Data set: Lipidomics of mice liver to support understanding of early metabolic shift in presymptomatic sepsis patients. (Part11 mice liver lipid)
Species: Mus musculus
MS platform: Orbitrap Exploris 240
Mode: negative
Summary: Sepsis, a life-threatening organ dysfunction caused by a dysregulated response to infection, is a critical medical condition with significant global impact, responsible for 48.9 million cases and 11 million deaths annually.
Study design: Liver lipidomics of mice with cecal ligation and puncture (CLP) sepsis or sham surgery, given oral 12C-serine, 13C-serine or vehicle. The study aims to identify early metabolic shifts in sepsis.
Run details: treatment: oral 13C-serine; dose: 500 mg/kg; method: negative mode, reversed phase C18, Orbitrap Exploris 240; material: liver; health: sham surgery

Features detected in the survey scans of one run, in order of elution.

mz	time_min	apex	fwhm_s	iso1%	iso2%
505.172	3.11	1.1e5	7	-	-
541.147	3.11	1.0e5	3	-	-
480.170	3.11	9.6e4	7	-	-
655.069	3.11	5.8e4	3	-	-
492.194	3.12	3.4e5	6	-	-
313.078	3.12	3.2e5	5	21	13
223.028	3.12	1.8e5	5	-	-
595.101	3.12	1.5e5	3	44	36
655.159	3.12	1.1e5	5	57	44
745.119	3.12	9.3e4	3	-	-
746.119	3.12	8.0e4	3	-	-
297.047	3.12	6.8e4	5	-	-
265.148	3.13	2.0e5	4	12	-
235.926	3.13	1.3e5	20	-	-
677.139	3.13	9.8e4	3	-	-
456.862	3.13	8.6e4	25	-	-
487.322	3.13	8.0e4	5	51	-
508.816	3.13	7.6e4	5	-	-
384.875	3.13	7.2e4	7	-	-
344.135	3.13	6.7e4	5	-	-
290.934	3.13	6.6e4	6	-	-
339.200	3.14	3.6e5	5	26	-
297.153	3.14	3.2e5	4	24	-
277.184	3.14	3.1e5	4	12	-
603.228	3.14	2.7e5	4	21	-
248.900	3.14	2.5e5	7	-	-
739.567	3.14	2.3e5	4	46	-
291.200	3.14	2.3e5	4	15	-
570.211	3.14	2.0e5	5	35	-
632.181	3.14	2.0e5	4	35	-
403.306	3.14	2.0e5	3	19	-
457.297	3.14	1.8e5	5	-	-
772.453	3.14	1.7e5	3	37	-
791.583	3.14	1.7e5	3	49	-
857.462	3.14	1.6e5	4	60	94
671.215	3.14	1.6e5	4	28	-
700.168	3.14	1.6e5	4	27	-
377.273	3.14	1.5e5	14	29	-
491.359	3.14	1.4e5	5	37	-
309.174	3.14	1.3e5	4	-	-
759.539	3.14	1.3e5	6	50	-
305.215	3.14	1.3e5	4	-	-
1005.499	3.14	1.2e5	3	51	-
293.179	3.14	1.2e5	4	-	-
373.045	3.14	1.2e5	6	31	-
281.249	3.14	1.2e5	3	-	-
343.994	3.14	1.1e5	7	-	-
322.887	3.14	1.1e5	21	-	-
446.845	3.14	1.0e5	5	-	-
519.186	3.14	9.7e4	5	-	-
1067.469	3.14	8.6e4	3	-	-
337.205	3.14	8.0e4	4	-	-
859.569	3.14	7.8e4	3	-	-
514.832	3.14	7.8e4	7	-	-
353.200	3.14	7.3e4	4	-	-
768.156	3.14	7.3e4	4	-	-
533.182	3.14	7.2e4	3	-	-
531.228	3.14	7.1e4	5	-	-
638.198	3.14	6.9e4	3	-	-
762.426	3.14	6.9e4	3	-	-
440.223	3.14	6.7e4	6	29	-
517.186	3.14	6.3e4	4	-	-
254.917	3.14	6.3e4	5	-	-
461.116	3.14	5.9e4	7	38	-
502.223	3.15	3.8e5	4	26	-
381.174	3.15	2.7e5	3	21	-
255.233	3.15	1.7e5	4	-	-
249.978	3.15	1.2e5	6	-	-
494.191	3.15	1.0e5	6	39	-
316.887	3.15	1.0e5	7	-	-
489.215	3.15	8.1e4	3	-	-
204.957	3.15	7.3e4	9	-	-
531.185	3.15	6.6e4	5	-	-
514.223	3.15	6.6e4	5	-	-
532.182	3.15	6.2e4	3	-	-
671.098	3.16	1.4e5	3	47	34
861.457	3.16	1.4e5	4	47	-
493.201	3.16	9.3e4	5	-	-
406.308	3.16	7.1e4	3	-	-
612.315	3.16	6.4e4	5	-	-
641.107	3.17	3.7e5	5	61	39
485.166	3.17	1.8e5	7	-	-
248.849	3.17	6.2e4	11	-	-
517.277	3.18	1.5e5	4	28	-
545.272	3.18	1.5e5	3	33	-
521.143	3.18	1.3e5	4	-	-
465.247	3.18	7.2e4	21	33	-
502.138	3.19	8.0e4	33	32	77
543.145	3.19	7.5e4	5	-	-
252.997	3.20	1.2e5	33	-	-
607.328	3.20	7.1e4	31	40	-
271.007	3.21	8.4e4	33	-	-
261.892	3.21	7.7e4	31	-	-
676.027	3.21	6.8e4	5	-	-
665.137	3.23	3.5e5	3	52	38
647.109	3.23	2.5e5	3	54	-
674.128	3.23	8.2e4	3	-	-
521.082	3.24	3.9e5	3	43	30
581.140	3.24	2.8e5	4	-	-
611.133	3.24	1.3e5	3	47	-
700.020	3.24	7.3e4	4	-	-
702.019	3.24	6.1e4	3	-	-
535.135	3.25	3.6e5	3	53	36
663.995	3.25	2.4e5	3	36	-
203.087	3.25	2.1e5	4	-	-
693.034	3.25	1.2e5	3	51	-
719.091	3.25	1.1e5	4	51	-
683.006	3.25	1.0e5	3	-	-
720.011	3.25	8.2e4	3	59	76
664.081	3.25	8.2e4	3	-	-
356.923	3.25	8.1e4	13	-	-
695.111	3.25	7.9e4	3	-	-
203.074	3.25	7.2e4	4	-	-
668.033	3.25	6.3e4	3	-	-
649.130	3.26	1.9e5	5	45	-
623.109	3.26	1.8e5	3	50	56
598.131	3.26	1.5e5	3	45	37
607.137	3.26	1.4e5	3	54	-
701.084	3.26	1.3e5	4	56	41
201.071	3.26	8.3e4	5	-	-
861.337	3.26	7.8e4	3	64	-
736.519	3.27	2.4e5	3	49	-
306.937	3.27	6.9e4	32	-	-
762.534	3.29	6.1e4	3	50	-
228.960	3.30	1.3e5	33	-	-
257.819	3.30	1.0e5	31	-	-
204.974	3.37	1.4e5	31	-	-
255.822	3.39	1.0e5	31	-	-
492.109	3.40	7.9e4	31	-	-
621.111	3.41	1.2e5	4	54	31
746.024	3.45	1.8e5	5	59	76
611.132	3.45	1.8e5	4	57	42
735.996	3.45	1.4e5	3	51	88
647.108	3.45	1.3e5	4	57	87
674.128	3.45	9.4e4	4	-	-
567.088	3.45	7.4e4	3	-	-
675.128	3.45	6.9e4	4	-	-
739.992	3.45	6.1e4	3	36	-
254.957	3.46	9.8e4	31	-	-
711.069	3.46	6.4e4	3	-	-
494.106	3.47	7.1e4	31	33	-
219.845	3.49	3.1e5	33	-	-
205.840	3.49	2.1e5	31	-	-
215.868	3.49	1.5e5	31	-	-
217.866	3.49	1.0e5	20	-	-
229.921	3.49	7.5e4	31	-	-
228.846	3.49	6.0e4	24	-	-
221.842	3.50	2.1e5	31	-	-
681.078	3.56	1.7e5	3	43	34
621.111	3.61	1.2e5	4	43	-
209.834	3.66	7.6e4	30	-	-
882.550	3.67	6.4e4	3	-	-
868.129	3.72	2.9e5	6	73	-
933.490	3.73	3.7e5	3	68	-
831.044	3.73	3.7e5	6	55	73
1420.265	3.73	3.5e5	3	-	-
848.009	3.73	3.1e5	5	-	-
845.014	3.73	3.1e5	5	-	-
203.074	3.73	2.9e5	4	-	-
834.042	3.73	2.8e5	5	46	-
842.069	3.73	1.9e5	3	-	-
224.028	3.73	1.7e5	4	-	-
817.151	3.73	1.6e5	5	-	-
841.070	3.73	1.5e5	5	-	-
1001.477	3.73	1.5e5	3	-	-
872.045	3.73	1.3e5	5	-	-
227.495	3.73	1.3e5	6	-	-
300.902	3.73	9.8e4	44	-	-
208.977	3.73	7.8e4	10	-	-
241.057	3.74	2.9e5	4	-	-
1456.237	3.74	2.9e5	5	133	-
844.013	3.74	2.8e5	6	-	-
797.164	3.74	2.0e5	5	80	-
841.172	3.74	1.9e5	3	-	-
995.458	3.74	1.8e5	5	-	-
806.041	3.74	1.7e5	5	81	-
891.170	3.74	1.6e5	4	59	-
225.025	3.74	1.4e5	4	-	-
763.156	3.74	1.3e5	4	-	-
813.193	3.74	1.3e5	5	-	-
446.906	3.74	1.3e5	26	-	-
855.055	3.74	1.2e5	5	76	-
878.078	3.74	1.1e5	4	-	-
308.935	3.74	9.1e4	5	-	-
816.070	3.74	8.8e4	5	-	-
812.115	3.75	3.4e5	5	70	67
771.146	3.75	3.4e5	5	63	-
815.153	3.75	1.9e5	5	-	-
368.889	3.75	1.1e5	38	-	-
566.836	3.75	1.1e5	7	-	-
1063.448	3.75	1.0e5	5	-	-
867.127	3.76	3.9e5	6	-	-
846.011	3.76	3.6e5	6	73	-
447.064	3.76	1.9e5	3	-	-
232.915	3.76	1.3e5	58	-	-
647.128	3.76	1.1e5	3	-	-
736.016	3.76	1.0e5	4	-	-
745.049	3.77	1.5e5	3	-	-
278.908	3.77	8.9e4	7	-	-
744.046	3.78	1.8e5	5	-	-
746.045	3.78	1.6e5	5	-	-
443.247	3.78	1.1e5	5	-	-
559.216	3.79	3.7e5	5	34	-
578.141	3.80	6.5e4	5	-	-
794.497	3.82	6.2e4	4	66	-
755.115	3.87	2.0e5	4	70	50
595.101	3.87	9.1e4	5	54	43
416.074	3.88	5.9e4	40	-	-
254.957	3.89	9.1e4	57	-	-
492.109	3.89	7.4e4	13	24	102
715.125	3.93	7.8e4	6	71	58
560.435	3.97	6.4e4	4	-	-
602.446	3.98	8.0e4	5	34	-
445.239	4.00	1.1e5	4	31	-
867.517	4.00	9.0e4	5	57	-
384.197	4.00	8.2e4	4	-	-
425.170	4.00	7.1e4	5	-	-
454.134	4.00	6.5e4	5	-	-
495.221	4.01	2.3e5	5	19	-
412.192	4.01	1.8e5	4	28	-
402.163	4.01	1.6e5	4	29	30
383.189	4.01	1.6e5	4	-	-
748.147	4.01	8.7e4	4	65	39
803.102	4.01	7.8e4	5	77	71
731.065	4.01	7.3e4	3	54	63
731.507	4.01	6.2e4	3	50	-
537.268	4.01	5.9e4	5	30	-
444.106	4.02	2.9e5	5	23	83
721.126	4.02	1.4e5	5	-	-
722.128	4.02	1.3e5	4	-	-
723.125	4.02	1.2e5	4	51	-
448.100	4.02	7.3e4	5	-	-
755.115	4.03	1.7e5	5	61	56
885.489	4.05	1.1e5	5	68	-
947.459	4.05	8.4e4	5	-	-
565.281	4.06	6.4e4	55	-	-
604.461	4.09	3.0e5	5	40	9
801.141	4.10	2.8e5	5	51	22
818.066	4.10	1.3e5	4	67	77
510.197	4.10	9.4e4	4	32	56
808.036	4.10	8.4e4	5	-	-
546.174	4.10	7.2e4	4	38	98
764.550	4.11	1.3e5	5	51	-
810.033	4.11	8.1e4	5	81	62
607.328	4.12	7.3e4	57	-	-
711.161	4.13	6.3e4	4	71	54
748.052	4.15	1.4e5	4	54	95
758.081	4.15	7.8e4	4	39	70
604.461	4.23	9.5e4	5	40	-
793.502	4.27	1.6e5	5	46	18
867.517	4.31	1.7e5	5	54	18
574.451	4.34	2.8e5	5	33	7
671.099	4.34	2.4e5	7	62	52
916.007	4.36	1.3e5	7	76	-
915.010	4.36	8.5e4	7	-	-
877.117	4.36	6.9e4	6	-	-
905.113	4.37	3.4e5	7	79	64
803.104	4.38	1.1e5	5	66	56
914.009	4.39	1.2e5	7	-	-
352.854	4.39	1.1e5	5	-	-
200.859	4.39	8.1e4	9	-	-
831.113	4.40	1.6e5	6	75	61
774.021	4.42	3.3e5	4	56	81
767.988	4.42	3.1e5	5	34	28
755.961	4.42	2.4e5	4	65	60
769.502	4.42	2.2e5	5	47	22
753.963	4.42	1.8e5	4	58	-
769.148	4.42	1.3e5	4	49	38
786.999	4.42	8.3e4	4	42	53
784.049	4.42	7.9e4	5	70	-
824.004	4.42	7.0e4	4	83	64
524.850	4.42	6.5e4	55	-	-
815.973	4.43	1.1e5	4	62	48
788.074	4.43	8.6e4	5	53	82
593.122	4.43	8.5e4	4	55	-
813.975	4.43	8.5e4	5	48	-
639.128	4.43	7.8e4	4	51	38
695.130	4.44	1.6e5	4	58	37
805.077	4.44	1.4e5	4	55	46
618.477	4.49	3.3e5	5	31	9
574.451	4.49	1.6e5	5	-	-
257.819	4.49	1.3e5	43	-	-
346.177	4.49	1.2e5	4	21	-
221.842	4.56	3.3e5	41	-	-
231.932	4.56	3.1e5	3	-	-
215.868	4.56	3.1e5	3	-	-
205.840	4.56	2.9e5	37	-	-
235.926	4.56	2.8e5	3	-	-
249.978	4.56	2.8e5	3	10	-
207.837	4.56	2.4e5	39	-	-
225.897	4.56	2.3e5	3	-	-
239.949	4.56	2.1e5	3	-	-
217.866	4.56	2.1e5	3	-	-
361.889	4.56	1.8e5	4	-	-
255.822	4.56	1.6e5	42	-	-
229.874	4.56	1.4e5	3	-	-
212.911	4.56	1.3e5	3	-	-
229.920	4.56	1.3e5	7	-	-
228.960	4.56	1.2e5	59	-	-
261.892	4.56	1.2e5	41	-	-
502.138	4.56	1.1e5	55	-	-
429.877	4.56	9.9e4	4	-	-
303.940	4.56	9.9e4	4	-	-
225.798	4.56	9.1e4	4	-	-
231.918	4.56	9.1e4	5	-	-
271.007	4.56	8.8e4	56	-	-
367.906	4.56	8.4e4	3	-	-
209.834	4.56	8.1e4	39	-	-
774.021	4.56	8.0e4	3	-	-
263.889	4.56	7.6e4	40	-	-
299.919	4.56	7.4e4	3	-	-
227.894	4.56	7.4e4	5	-	-
313.968	4.56	6.6e4	3	-	-
241.946	4.56	6.4e4	5	-	-
223.840	4.56	6.3e4	11	-	-
252.927	4.56	6.2e4	3	-	-
829.133	4.62	1.1e5	5	63	47
618.477	4.64	1.3e5	5	-	-
228.846	4.64	6.0e4	33	-	-
881.518	4.66	9.2e4	5	56	-
574.451	4.66	8.5e4	5	-	-
869.533	4.66	7.1e4	4	58	-
204.974	4.67	1.3e5	57	-	-
695.129	4.70	7.6e4	3	-	-
696.130	4.70	7.3e4	2	-	-
362.873	4.70	6.3e4	17	-	-
891.171	4.72	8.9e4	5	-	-
310.931	4.73	3.7e5	66	-	-
917.167	4.73	3.6e5	6	-	-
508.876	4.73	2.8e5	46	-	-
918.032	4.73	2.7e5	7	70	-
203.074	4.73	2.0e5	5	-	-
872.544	4.73	1.9e5	5	-	-
923.027	4.73	1.8e5	6	-	-
638.834	4.73	1.7e5	14	-	-
839.175	4.73	1.4e5	4	-	-
446.845	4.73	1.3e5	5	-	-
847.162	4.74	3.9e5	5	55	39
886.134	4.74	2.9e5	7	90	95
907.060	4.74	2.7e5	8	75	-
931.075	4.74	1.7e5	7	-	-
706.821	4.74	1.7e5	5	-	-
889.173	4.74	1.6e5	6	-	-
712.838	4.74	1.3e5	7	-	-
310.870	4.74	1.3e5	17	-	-
880.059	4.74	1.1e5	7	76	-
930.075	4.74	9.1e4	5	-	-
632.817	4.74	8.6e4	8	-	-
576.803	4.74	8.1e4	7	-	-
316.948	4.74	7.4e4	19	-	-
644.786	4.74	7.0e4	8	-	-
941.146	4.75	3.6e5	7	76	63
225.025	4.75	3.6e5	3	-	-
846.166	4.75	3.1e5	6	-	-
845.165	4.75	3.1e5	6	-	-
871.184	4.75	2.6e5	4	-	-
201.071	4.75	2.5e5	5	-	-
942.068	4.75	2.5e5	6	76	107
847.085	4.75	1.6e5	4	-	-
297.047	4.75	1.4e5	5	-	-
915.191	4.75	1.4e5	5	57	-
915.088	4.75	1.3e5	4	-	-
1029.121	4.75	1.0e5	7	-	-
430.859	4.75	1.0e5	66	-	-
227.493	4.75	9.5e4	6	-	-
644.850	4.75	9.3e4	12	-	-
514.893	4.75	8.2e4	11	-	-
872.184	4.77	2.9e5	5	-	-
918.167	4.77	2.8e5	6	77	52
378.918	4.77	2.4e5	161	-	-
576.863	4.77	1.9e5	10	-	-
890.172	4.77	1.6e5	6	-	-
683.437	4.77	1.5e5	4	-	-
227.497	4.77	8.2e4	7	-	-
498.847	4.77	8.0e4	46	-	-
418.894	4.77	7.5e4	20	-	-
259.934	4.77	7.1e4	44	-	-
906.062	4.78	2.8e5	7	-	-
898.078	4.78	1.2e5	6	-	-
880.156	4.78	9.7e4	6	-	-
905.062	4.79	3.0e5	8	-	-
922.027	4.79	2.4e5	8	-	-
928.067	4.79	8.5e4	3	-	-
618.477	4.81	1.4e5	5	-	-
249.978	4.82	2.0e5	3	-	-
225.897	4.82	1.4e5	2	-	-
239.949	4.82	1.2e5	3	-	-
857.517	4.83	6.5e4	5	-	-
695.130	4.84	9.3e4	4	53	42
887.503	4.85	6.2e4	5	-	-
905.979	4.90	1.1e5	5	73	60
916.007	4.91	3.4e5	5	67	54
914.009	4.91	2.9e5	5	65	-
924.037	4.91	1.5e5	4	85	80
779.115	4.91	1.3e5	6	-	-
780.117	4.91	1.0e5	5	-	-
857.131	4.91	1.0e5	5	69	48
781.113	4.91	1.0e5	5	72	-
362.873	4.91	5.9e4	50	-	-
877.113	4.92	1.6e5	5	81	85
